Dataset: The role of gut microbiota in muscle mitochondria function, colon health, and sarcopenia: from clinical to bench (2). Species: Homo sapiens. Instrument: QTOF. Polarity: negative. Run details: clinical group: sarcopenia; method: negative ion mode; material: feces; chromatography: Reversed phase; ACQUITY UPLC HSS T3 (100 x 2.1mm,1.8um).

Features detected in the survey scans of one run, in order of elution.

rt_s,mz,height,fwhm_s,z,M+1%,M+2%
679,146.966,4.1e2,13,-,-,-
680,466.305,3.3e2,5,-,-,-
681,114.989,3.2e2,6,-,-,-
682,339.199,4.3e2,15,-,-,-
683,465.302,9.5e2,30,-,-,-
683,325.183,8.1e2,25,-,-,-
687,249.963,5.0e2,76,-,-,-
687,153.867,2.9e2,2,-,-,-
688,520.908,9.0e2,166,-,-,-
690,612.893,4.4e2,64,-,-,-
691,190.944,2.6e2,4,-,-,-
692,650.865,5.3e2,132,-,-,-
692,343.226,3.9e2,2,-,-,-
693,258.863,4.6e2,25,-,-,-
694,355.157,1.1e3,3,1,35,-
694,497.339,4.2e2,2,-,-,-
694,393.892,1.3e3,173,-,-,-
694,364.938,7.1e2,128,-,-,-
694,138.890,4.0e2,7,-,-,-
694,84.939,3.1e2,5,-,-,-
695,174.966,3.3e2,2,-,-,-
697,457.327,2.6e2,2,-,-,-
702,340.866,4.6e2,7,-,-,-
702,97.931,4.4e2,19,-,-,-
702,96.959,3.0e2,5,-,-,-
702,216.853,9.5e2,4,-,-,-
702,110.984,9.2e2,164,-,-,-
702,657.379,3.6e2,2,-,-,-
703,118.927,1.0e3,4,-,-,-
703,100.926,9.7e2,21,-,-,-
703,363.941,9.0e2,126,-,-,-
703,525.323,8.6e2,4,-,-,-
703,541.319,5.0e2,3,-,-,-
703,379.178,8.4e2,2,-,-,-
703,317.224,4.1e2,2,-,-,-
704,786.838,3.8e2,11,-,-,-
704,156.944,7.7e2,13,-,-,-
705,243.916,4.7e2,5,-,-,-
705,84.938,4.1e2,10,-,-,-
706,162.913,3.7e2,6,-,-,-
706,138.890,3.0e2,9,-,-,-
708,234.819,4.2e2,9,-,-,-
709,499.915,5.7e2,139,-,-,-
710,284.931,6.5e2,74,-,-,-
711,634.888,6.8e2,70,-,-,-
711,393.276,4.7e2,3,-,-,-
712,204.970,5.1e2,116,-,-,-
713,514.891,9.8e2,168,-,-,-
713,529.866,6.3e2,135,-,-,-
714,786.837,3.9e2,5,-,-,-
717,226.978,9.5e2,73,-,-,-
718,174.967,3.7e2,24,-,-,-
719,269.248,8.0e2,6,-,-,-
719,234.819,2.9e2,5,-,-,-
721,1036.991,6.3e2,205,-,-,-
722,114.990,3.9e2,41,-,-,-
722,786.838,2.7e2,7,-,-,-
724,103.977,8.3e2,4,-,-,-
724,466.305,3.0e2,5,-,-,-
724,339.199,2.5e2,2,-,-,-
724,197.962,9.9e2,4,-,-,-
724,201.906,9.5e2,2,-,-,-
724,485.281,5.5e2,3,-,-,-
724,79.958,4.7e2,7,-,-,-
725,156.944,6.9e2,4,-,-,-
725,97.932,5.6e2,2,-,-,-
725,307.263,5.3e2,3,-,-,-
726,101.002,1.3e3,3,-,-,-
726,509.286,8.6e2,4,-,-,-
726,467.276,7.9e2,4,-,-,-
726,276.991,4.8e2,2,-,-,-
726,525.324,4.5e2,3,-,-,-
726,493.292,1.2e3,4,-,-,-
726,527.256,8.6e2,2,-,-,-
726,431.351,6.3e2,5,-,-,-
726,337.235,5.3e2,2,-,-,-
726,138.019,5.1e2,3,-,-,-
726,483.272,3.6e2,3,-,-,-
727,381.007,1.2e3,2,-,-,-
727,255.232,9.4e2,5,-,-,-
727,269.248,8.6e2,5,-,-,-
728,395.275,7.4e2,2,-,-,-
728,201.957,1.2e3,2,-,-,-
728,538.995,5.4e2,7,-,-,-
728,254.997,4.5e2,2,-,-,-
729,157.035,1.2e3,4,-,-,-
729,346.011,1.1e3,2,-,-,-
729,599.004,9.5e2,2,-,-,-
729,696.982,4.4e2,4,-,-,-
729,439.235,4.0e2,6,-,-,-
729,674.991,1.3e3,3,1,34,-
729,756.994,5.5e2,2,-,-,-
729,202.987,4.2e2,3,-,-,-
730,536.972,1.2e3,3,-,-,-
730,174.993,7.2e2,7,-,-,-
730,334.974,5.9e2,8,-,-,-
730,694.960,5.7e2,3,-,-,-
730,848.956,1.2e3,3,-,-,-
730,708.940,1.1e3,3,-,-,-
730,790.943,7.8e2,4,-,-,-
730,238.969,5.7e2,7,-,-,-
730,129.023,4.6e2,4,-,-,-
730,866.927,4.5e2,2,-,-,-
730,396.957,4.0e2,4,-,-,-
730,412.984,3.9e2,5,-,-,-
730,982.899,3.3e2,2,-,-,-
731,156.982,1.0e3,7,-,-,-
731,474.966,9.1e2,7,-,-,-
731,632.955,8.2e2,5,-,-,-
731,175.962,6.9e2,7,-,-,-
731,710.936,5.7e2,3,-,-,-
731,634.951,5.2e2,4,-,-,-
731,177.957,4.9e2,4,-,-,-
731,792.939,3.8e2,2,-,-,-
731,428.963,3.7e2,6,-,-,-
731,377.966,8.4e2,10,-,-,-
731,414.928,7.2e2,4,-,-,-
731,368.922,7.1e2,6,-,-,-
731,554.945,5.8e2,4,-,-,-
731,131.973,5.6e2,6,-,-,-
731,388.887,5.3e2,5,-,-,-
731,650.931,4.7e2,2,-,-,-
731,570.921,4.2e2,3,-,-,-
731,652.922,3.4e2,2,-,-,-
732,413.912,5.6e2,6,-,-,-
732,316.978,4.9e2,8,-,-,-
732,386.892,4.6e2,7,-,-,-
732,370.919,5.9e2,6,-,-,-
732,350.947,5.5e2,11,-,-,-
732,372.885,4.9e2,10,-,-,-
732,476.962,4.2e2,5,-,-,-
733,237.950,1.2e3,8,-,-,-
733,212.927,8.7e2,8,-,-,-
733,231.978,4.6e2,8,-,-,-
733,415.906,4.2e2,6,-,-,-
733,221.025,3.7e2,4,-,-,-
733,263.035,3.5e2,3,-,-,-
733,240.968,3.1e2,3,-,-,-
733,395.939,2.9e2,6,-,-,-
733,370.889,5.0e2,7,-,-,-
733,107.929,2.9e2,3,-,-,-
734,210.931,1.2e3,8,-,-,-
734,379.960,8.4e2,9,-,-,-
734,510.904,3.1e2,5,-,-,-
734,239.945,4.9e2,7,-,-,-
734,981.015,4.6e2,13,-,-,-
735,352.917,1.2e3,9,-,-,-
735,204.000,8.8e2,7,-,-,-
735,270.974,8.4e2,13,-,-,-
735,352.942,4.9e2,8,-,-,-
735,381.957,4.8e2,9,-,-,-
735,361.988,8.6e2,8,-,-,-
736,214.896,7.3e2,9,-,-,-
736,101.002,3.5e2,8,-,-,-
737,213.905,5.7e2,5,-,-,-
737,129.870,4.9e2,7,-,-,-
737,176.984,4.8e2,6,-,-,-
737,103.977,4.7e2,6,-,-,-
737,190.979,4.4e2,7,-,-,-
737,215.901,4.2e2,6,-,-,-
737,197.962,3.5e2,2,-,-,-
737,276.930,7.1e2,8,-,-,-
737,188.882,5.9e2,7,-,-,-
737,232.871,3.2e2,7,-,-,-
738,254.949,1.0e3,9,-,-,-
738,212.902,6.4e2,9,-,-,-
738,186.886,5.1e2,8,-,-,-
738,167.905,3.3e2,3,-,-,-
738,194.956,1.2e3,9,-,-,-
738,240.924,1.1e3,4,-,-,-
738,274.917,6.1e2,9,-,-,-
738,159.940,3.4e2,6,-,-,-
739,146.966,1.3e3,5,-,-,-
739,61.989,1.1e3,8,-,-,-
739,148.968,5.1e2,24,-,-,-
739,242.920,4.4e2,2,-,-,-
739,206.975,6.6e2,4,-,-,-
739,141.937,5.7e2,4,-,-,-
739,150.938,5.1e2,8,-,-,-
739,178.951,4.9e2,6,-,-,-
740,145.865,1.2e3,3,-,-,-
740,147.861,5.5e2,2,-,-,-
740,136.892,1.3e3,12,-,-,-
740,191.857,9.6e2,4,-,-,-
740,216.880,7.8e2,3,-,-,-
740,218.876,5.4e2,3,-,-,-
740,168.835,4.5e2,6,-,-,-
740,193.854,4.3e2,4,-,-,-
741,177.913,1.1e3,3,-,-,-
741,189.861,1.1e3,4,-,-,-
741,134.867,4.8e2,16,-,-,-
741,179.910,4.5e2,2,-,-,-
741,254.856,2.8e2,3,-,-,-
741,259.816,7.7e2,2,-,-,-
741,172.882,5.7e2,10,-,-,-
742,168.913,1.2e3,6,-,-,-
742,170.911,8.0e2,5,-,-,-
742,94.981,6.6e2,3,-,-,-
742,163.839,3.8e2,3,-,-,-
742,182.930,3.2e2,3,-,-,-
742,174.840,2.7e2,3,-,-,-
742,166.835,1.0e3,6,-,-,-
742,955.968,7.9e2,5,-,-,-
742,173.886,6.1e2,3,-,-,-
742,92.929,5.8e2,4,-,-,-
742,144.869,5.6e2,2,-,-,-
742,146.867,5.4e2,2,-,-,-
742,208.825,3.6e2,5,-,-,-
743,193.816,1.3e3,7,-,-,-
743,190.852,9.6e2,7,-,-,-
743,158.847,8.9e2,19,-,-,-
743,171.889,7.6e2,4,-,-,-
743,216.854,6.4e2,10,-,-,-
743,188.856,5.9e2,14,-,-,-
743,196.811,5.3e2,20,-,-,-
743,253.845,3.8e2,6,-,-,-
743,198.907,1.0e3,17,-,-,-
743,198.808,6.0e2,21,-,-,-
744,217.853,3.7e2,6,-,-,-
744,280.866,3.5e2,4,-,-,-
744,295.735,3.2e2,3,-,-,-
744,250.873,2.8e2,3,-,-,-
744,97.932,7.0e2,13,-,-,-
744,241.793,6.2e2,9,-,-,-
745,195.933,1.2e3,19,-,-,-
745,243.790,4.2e2,9,-,-,-
745,297.732,3.7e2,5,-,-,-
745,245.895,9.4e2,6,-,-,-
745,217.869,4.9e2,6,-,-,-
745,218.872,4.2e2,7,-,-,-
745,199.850,3.3e2,7,-,-,-
746,146.966,1.1e3,15,-,-,-
746,201.905,4.1e2,10,-,-,-
746,277.892,3.3e2,3,-,-,-
746,274.917,2.5e2,4,-,-,-
746,115.921,5.5e2,8,-,-,-
746,201.834,4.4e2,5,-,-,-
746,179.910,3.4e2,5,-,-,-
746,268.954,3.3e2,5,-,-,-
747,157.863,4.4e2,19,-,-,-
747,201.957,3.5e2,5,-,-,-
748,141.937,4.2e2,8,-,-,-
748,178.951,3.1e2,6,-,-,-
749,232.874,2.7e2,2,-,-,-
749,217.863,3.6e2,10,-,-,-
750,232.975,3.0e2,8,-,-,-
751,119.947,4.5e2,21,-,-,-
751,184.885,4.8e2,12,-,-,-
752,200.905,3.6e2,15,-,-,-
752,161.843,3.0e2,3,-,-,-
752,208.931,2.8e2,3,-,-,-
753,59.015,3.5e2,11,-,-,-
753,177.845,9.1e2,14,-,-,-
753,179.841,8.4e2,14,-,-,-
753,185.875,2.9e2,9,-,-,-
754,983.990,3.9e2,30,-,-,-
754,170.911,3.5e2,9,-,-,-
754,173.886,3.4e2,5,-,-,-
754,92.929,3.1e2,8,-,-,-
754,165.913,2.6e2,3,-,-,-
755,223.849,1.1e3,13,-,-,-
755,249.977,3.9e2,7,-,-,-
755,189.957,3.6e2,4,-,-,-
755,127.871,6.0e2,9,-,-,-
755,187.861,3.8e2,10,-,-,-
757,201.889,5.2e2,11,-,-,-
758,125.874,7.4e2,13,-,-,-
758,172.881,4.2e2,11,-,-,-
758,268.954,2.9e2,4,-,-,-
759,181.938,4.1e2,9,-,-,-
760,226.824,3.7e2,5,-,-,-
760,488.738,3.6e2,9,-,-,-
761,250.846,3.7e2,14,-,-,-
761,257.924,5.3e2,18,-,-,-
761,271.835,3.1e2,3,-,-,-
762,238.887,6.8e2,6,-,-,-
762,196.885,5.3e2,8,-,-,-
762,305.797,2.6e2,3,-,-,-
762,450.789,3.9e2,15,-,-,-
762,218.905,3.8e2,19,-,-,-
763,368.790,5.3e2,23,-,-,-
763,265.918,3.4e2,13,-,-,-
763,256.850,2.4e2,4,-,-,-
764,248.845,6.6e2,22,-,-,-
764,212.901,4.6e2,27,-,-,-
764,183.877,3.7e2,35,-,-,-
764,234.871,3.5e2,12,-,-,-
764,179.882,9.9e2,19,-,-,-
764,152.918,6.0e2,19,-,-,-
764,384.760,5.1e2,17,-,-,-
764,218.886,4.9e2,17,-,-,-
764,472.771,3.0e2,3,-,-,-
764,163.887,2.9e2,5,-,-,-
765,270.829,1.1e3,29,-,-,-
765,150.938,7.0e2,24,-,-,-
765,374.805,5.9e2,21,-,-,-
765,314.875,5.7e2,21,-,-,-
765,514.891,2.8e2,2,-,-,-
765,243.844,7.0e2,19,-,-,-
765,115.921,4.3e2,7,-,-,-
765,167.905,3.6e2,13,-,-,-
766,352.823,1.0e3,19,-,-,-
766,259.838,3.9e2,5,-,-,-
766,272.828,3.9e2,19,-,-,-
766,95.952,3.2e2,9,-,-,-
766,162.893,2.9e2,9,-,-,-
766,287.831,5.5e2,23,-,-,-
766,113.989,3.5e2,10,-,-,-
766,80.957,3.4e2,4,-,-,-
767,367.788,6.7e2,19,-,-,-
767,178.963,5.8e2,8,-,-,-
767,336.857,5.2e2,28,-,-,-
767,118.942,4.5e2,11,-,-,-
767,196.924,4.0e2,10,-,-,-
767,178.951,1.1e3,28,-,-,-
767,238.889,7.3e2,17,-,-,-
767,503.701,6.3e2,17,-,-,-
767,389.769,6.1e2,26,-,-,-
768,390.772,4.3e2,16,-,-,-
768,209.903,3.9e2,12,-,-,-
768,157.863,3.5e2,20,-,-,-
768,346.814,5.9e2,13,-,-,-
768,249.836,4.5e2,7,-,-,-
768,195.877,3.0e2,10,-,-,-
768,345.808,3.0e2,8,-,-,-
769,249.841,4.7e2,13,-,-,-
769,226.824,3.6e2,18,-,-,-
769,87.926,4.5e2,25,-,-,-
771,180.831,4.9e2,42,-,-,-
772,245.843,4.3e2,20,-,-,-
772,166.910,9.4e2,35,-,-,-
773,203.857,4.6e2,49,-,-,-
773,981.014,2.8e2,4,-,-,-
773,405.827,4.1e2,23,-,-,-
774,118.942,3.5e2,3,-,-,-
775,305.797,6.1e2,31,-,-,-
775,983.990,2.6e2,5,-,-,-
776,329.841,6.6e2,28,-,-,-
776,273.827,2.5e2,3,-,-,-
777,275.823,2.9e2,4,-,-,-
778,178.963,4.4e2,10,-,-,-
778,514.892,2.8e2,4,-,-,-
779,181.937,2.8e2,5,-,-,-
780,166.833,2.9e2,4,-,-,-
780,249.846,3.5e2,11,-,-,-
782,272.829,2.8e2,3,-,-,-
783,221.825,5.3e2,19,-,-,-
783,200.945,3.5e2,25,-,-,-
785,255.232,3.2e2,10,-,-,-
786,226.825,3.1e2,9,-,-,-
787,238.890,4.3e2,10,-,-,-
787,255.821,3.5e2,30,-,-,-
788,157.863,3.1e2,5,-,-,-
788,257.819,3.6e2,15,-,-,-
789,247.865,3.1e2,11,-,-,-
789,981.015,2.8e2,11,-,-,-
790,223.822,3.9e2,22,-,-,-
791,87.926,3.5e2,17,-,-,-
791,181.937,3.5e2,9,-,-,-
794,121.923,3.4e2,6,-,-,-
797,209.949,3.4e2,8,-,-,-
797,181.937,3.2e2,4,-,-,-
798,183.876,2.6e2,5,-,-,-
798,223.822,3.0e2,3,-,-,-
801,195.769,4.0e2,4,-,-,-
801,189.858,4.6e2,53,-,-,-
802,168.913,3.5e2,17,-,-,-
804,204.864,3.5e2,5,-,-,-
804,194.956,2.7e2,3,-,-,-
804,217.860,3.3e2,5,-,-,-
807,162.807,3.6e2,3,-,-,-
807,139.872,3.0e2,11,-,-,-
807,180.831,2.7e2,2,-,-,-
808,195.906,3.6e2,12,-,-,-
810,257.819,4.4e2,26,-,-,-
813,87.926,3.1e2,5,-,-,-
814,206.861,2.7e2,7,-,-,-
814,203.857,3.1e2,7,-,-,-
814,270.829,2.7e2,3,-,-,-
815,113.989,3.1e2,4,-,-,-
815,146.939,3.4e2,4,-,-,-
816,255.232,3.2e2,5,-,-,-
816,217.860,3.5e2,7,-,-,-
816,150.938,3.2e2,3,-,-,-
816,172.880,2.9e2,8,-,-,-
817,168.913,3.0e2,8,-,-,-
817,326.753,5.5e2,45,-,-,-
817,157.863,2.6e2,5,-,-,-
818,255.820,3.6e2,5,-,-,-
820,173.961,2.9e2,5,-,-,-
820,195.906,3.5e2,14,-,-,-
821,146.939,3.0e2,6,-,-,-
821,292.897,2.4e2,4,-,-,-
822,208.930,4.1e2,24,-,-,-
823,183.878,3.7e2,6,-,-,-
824,194.956,2.9e2,11,-,-,-
824,204.864,3.4e2,10,-,-,-
824,181.938,2.6e2,2,-,-,-
825,143.991,3.3e2,8,-,-,-
825,255.821,3.3e2,7,-,-,-
826,223.820,2.9e2,4,-,-,-
826,257.819,4.0e2,10,-,-,-
829,181.937,3.5e2,3,-,-,-
830,168.913,3.7e2,2,-,-,-
830,514.892,2.7e2,5,-,-,-
832,87.926,3.3e2,7,-,-,-
833,124.891,4.8e2,36,-,-,-
835,194.956,2.7e2,2,-,-,-
